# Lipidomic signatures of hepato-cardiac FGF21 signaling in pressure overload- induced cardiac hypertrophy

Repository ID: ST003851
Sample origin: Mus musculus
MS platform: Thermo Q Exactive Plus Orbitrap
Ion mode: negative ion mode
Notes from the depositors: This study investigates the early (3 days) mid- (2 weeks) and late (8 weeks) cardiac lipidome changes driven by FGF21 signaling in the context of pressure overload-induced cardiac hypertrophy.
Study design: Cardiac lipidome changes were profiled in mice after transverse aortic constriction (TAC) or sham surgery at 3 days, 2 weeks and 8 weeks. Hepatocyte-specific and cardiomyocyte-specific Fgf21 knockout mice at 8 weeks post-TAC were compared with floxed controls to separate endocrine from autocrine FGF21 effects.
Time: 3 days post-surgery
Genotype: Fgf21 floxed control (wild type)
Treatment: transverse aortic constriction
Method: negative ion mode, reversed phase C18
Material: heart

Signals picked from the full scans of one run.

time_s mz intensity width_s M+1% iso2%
451 180.9884 8.6e4 40 - -
451 297.1629 8.6e4 48 - -
451 720.4985 7.7e4 8 - -
451 303.0076 7.0e4 23 - -
451 861.5504 7.0e4 14 - -
452 890.5932 2.5e5 9 67 27
452 212.9973 1.1e5 15 - -
452 214.9931 9.5e4 29 - -
452 156.8936 9.1e4 37 - -
452 295.0014 7.5e4 34 - -
452 279.0065 7.5e4 18 - -
452 194.9234 7.0e4 37 - -
452 337.0299 1.1e5 27 - -
452 419.0330 9.7e4 40 - -
452 341.8580 8.6e4 11 - -
452 467.0341 6.9e4 33 - -
452 187.1060 6.4e4 31 - -
453 162.9976 9.5e4 28 - -
453 255.0063 7.2e4 30 - -
453 226.9944 1.3e5 40 - -
453 305.0232 1.0e5 25 - -
453 266.9900 6.9e4 20 - -
453 489.0381 6.4e4 9 - -
454 152.9957 1.2e5 12 - -
454 342.8557 9.2e4 14 - -
454 633.0378 9.0e4 6 - -
454 187.9773 7.9e4 5 - -
454 238.9946 7.8e4 38 - -
454 493.0499 6.7e4 21 - -
455 984.5134 1.2e5 7 - -
455 986.5133 1.1e5 7 - -
455 368.9998 9.3e4 46 - -
455 823.5515 8.2e4 9 - -
455 547.0583 8.1e4 29 - -
455 417.0175 7.9e4 35 - -
455 164.9957 7.5e4 23 - -
455 217.0087 7.2e4 32 - -
455 171.0188 6.7e4 24 - -
455 904.5699 6.6e4 9 - -
456 373.0111 1.3e5 35 - -
456 950.5596 9.2e4 9 90 -
456 793.5595 7.6e4 9 - -
456 451.0028 7.0e4 18 - -
456 697.0502 6.9e4 7 - -
457 307.0024 7.5e4 16 - -
457 281.0057 6.8e4 22 - -
457 985.5122 1.6e5 11 - -
457 265.0107 9.2e4 29 - -
457 245.0037 7.8e4 8 - -
457 190.9928 7.2e4 30 - -
457 228.9914 6.8e4 13 - -
457 645.0372 6.5e4 16 - -
458 206.9879 9.3e4 34 - -
458 205.0086 9.0e4 34 - -
458 216.9923 8.1e4 38 - -
459 693.0386 6.5e4 7 - -
459 840.5766 1.9e5 11 51 -
459 333.0186 1.1e5 43 - -
459 308.9982 8.6e4 28 - -
459 445.0122 8.5e4 35 - -
459 220.8868 7.4e4 7 - -
459 264.9910 6.7e4 27 - -
460 212.9101 1.5e5 13 - -
460 912.4562 1.4e5 12 - -
460 230.9882 8.3e4 10 - -
460 531.0274 8.1e4 3 - -
460 637.0500 7.4e4 4 - -
460 245.0040 7.0e4 6 - -
461 152.9956 1.2e5 8 - -
461 832.5133 1.2e5 9 - -
461 479.0342 1.2e5 18 - -
461 403.0217 7.6e4 32 - -
461 513.0363 6.5e4 7 - -
461 473.0053 6.5e4 21 - -
461 525.0193 6.4e4 34 - -
462 383.0157 1.1e5 26 - -
462 461.0438 7.9e4 30 - -
462 911.5670 2.3e5 9 51 -
462 491.0340 8.9e4 34 - -
462 405.0193 7.0e4 5 - -
462 375.0090 6.7e4 3 - -
463 890.5749 1.5e5 10 - -
463 734.5142 6.5e4 21 - -
464 473.2830 1.1e5 28 - -
464 863.4374 8.7e4 9 - -
464 477.0382 7.8e4 16 - -
464 332.9985 7.6e4 11 - -
464 787.5985 2.2e5 9 54 -
464 212.9974 8.8e4 6 - -
464 284.9971 7.8e4 33 - -
464 782.5351 7.8e4 9 - -
464 331.0229 7.8e4 13 - -
464 593.0438 7.6e4 37 - -
464 230.9880 6.6e4 15 - -
464 397.0112 6.6e4 4 - -
465 736.5522 9.3e4 13 - -
465 507.0284 7.5e4 18 - -
465 603.0480 6.4e4 24 - -
466 539.0350 7.6e4 26 - -
466 619.0213 7.4e4 21 - -
466 363.0094 6.9e4 13 - -
466 593.0264 6.7e4 13 - -
466 627.0294 8.8e4 19 - -
466 609.0385 7.8e4 14 - -
466 485.0249 7.4e4 78 - -
467 799.5498 1.7e5 11 - -
467 152.9956 8.0e4 3 - -
467 571.0410 6.8e4 37 - -
468 1465.0381 8.4e4 6 - -
469 894.4448 3.0e5 15 - -
469 568.4953 2.3e5 7 - -
469 890.4655 1.3e5 8 - -
469 866.5908 8.7e4 9 - -
469 541.0139 7.3e4 7 - -
469 888.4501 6.7e4 7 - -
470 591.0477 7.7e4 30 - -
470 888.4025 7.7e4 7 - -
470 729.0571 6.6e4 12 - -
470 813.5761 1.3e5 11 - -
470 747.1857 1.1e5 10 58 -
470 509.0442 7.2e4 30 - -
470 435.0077 6.4e4 11 - -
471 569.4984 1.0e5 7 - -
471 894.4073 9.9e4 7 - -
471 653.0451 6.5e4 75 - -
472 760.5295 7.7e4 13 - -
472 190.8873 7.7e4 6 - -
472 258.9006 2.6e5 10 - -
472 890.4047 1.3e5 10 - -
472 889.4052 1.3e5 11 - -
472 891.4063 1.3e5 9 - -
472 745.8497 1.3e5 10 55 -
472 800.5556 8.7e4 12 - -
472 671.0354 7.6e4 11 - -
472 865.4122 7.5e4 10 - -
472 224.9967 7.1e4 25 - -
473 814.5011 2.5e5 14 - -
473 768.5552 9.3e4 11 - -
473 751.5292 7.4e4 7 - -
473 555.0296 7.0e4 13 - -
473 541.0507 6.9e4 32 - -
474 892.4051 1.9e5 10 - -
474 897.4469 1.7e5 15 - -
474 449.0071 1.0e5 13 - -
474 569.0251 9.5e4 5 - -
474 509.0241 7.7e4 4 - -
474 641.0448 7.3e4 23 - -
474 491.0168 7.2e4 7 - -
474 679.0591 6.7e4 12 - -
474 219.0043 6.6e4 5 - -
474 215.0918 6.6e4 10 - -
474 675.0473 6.5e4 40 - -
475 815.5047 1.1e5 15 - -
475 925.4740 8.8e4 8 - -
475 187.9408 7.4e4 30 - -
475 285.0002 6.6e4 20 - -
475 655.0604 6.5e4 17 - -
476 904.6082 1.1e5 13 69 -
476 1488.0437 9.4e4 10 - -
476 860.5567 8.6e4 5 - -
476 600.5216 8.4e4 14 - -
476 242.1759 7.5e4 7 - -
476 183.0064 6.5e4 7 - -
477 473.0264 7.0e4 3 - -
477 637.0331 6.5e4 30 - -
477 212.9973 9.3e4 18 - -
477 445.0321 8.4e4 22 - -
477 401.0434 6.5e4 8 - -
477 319.0025 6.5e4 12 - -
478 924.4718 1.5e5 12 - -
478 839.5911 1.1e5 10 - -
478 152.9956 1.0e5 4 - -
478 333.0183 8.1e4 10 - -
478 792.5677 7.6e4 4 - -
478 659.0359 7.5e4 37 - -
478 401.0061 7.5e4 14 - -
478 697.0504 7.4e4 36 - -
478 635.0355 6.6e4 6 - -
479 925.4533 1.7e5 4 - -
479 1489.0460 1.1e5 9 - -
479 513.0192 9.2e4 18 - -
479 299.0156 7.4e4 14 - -
479 427.0214 7.4e4 13 - -
479 633.0375 7.3e4 23 - -
479 503.0161 7.2e4 21 - -
479 276.9914 6.7e4 6 - -
479 499.0217 6.5e4 5 - -
479 363.0295 6.5e4 12 - -
480 317.0069 7.8e4 38 - -
480 419.0327 7.5e4 5 - -
480 235.0031 7.2e4 18 - -
480 547.0585 6.5e4 9 - -
480 864.5768 8.6e4 8 - -
480 605.0447 7.4e4 3 - -
480 599.0166 6.4e4 8 - -
481 712.4836 1.1e5 9 45 -
481 889.4534 9.6e4 10 - -
481 459.0478 7.0e4 7 - -
481 517.0314 6.7e4 32 - -
481 709.0330 6.5e4 14 - -
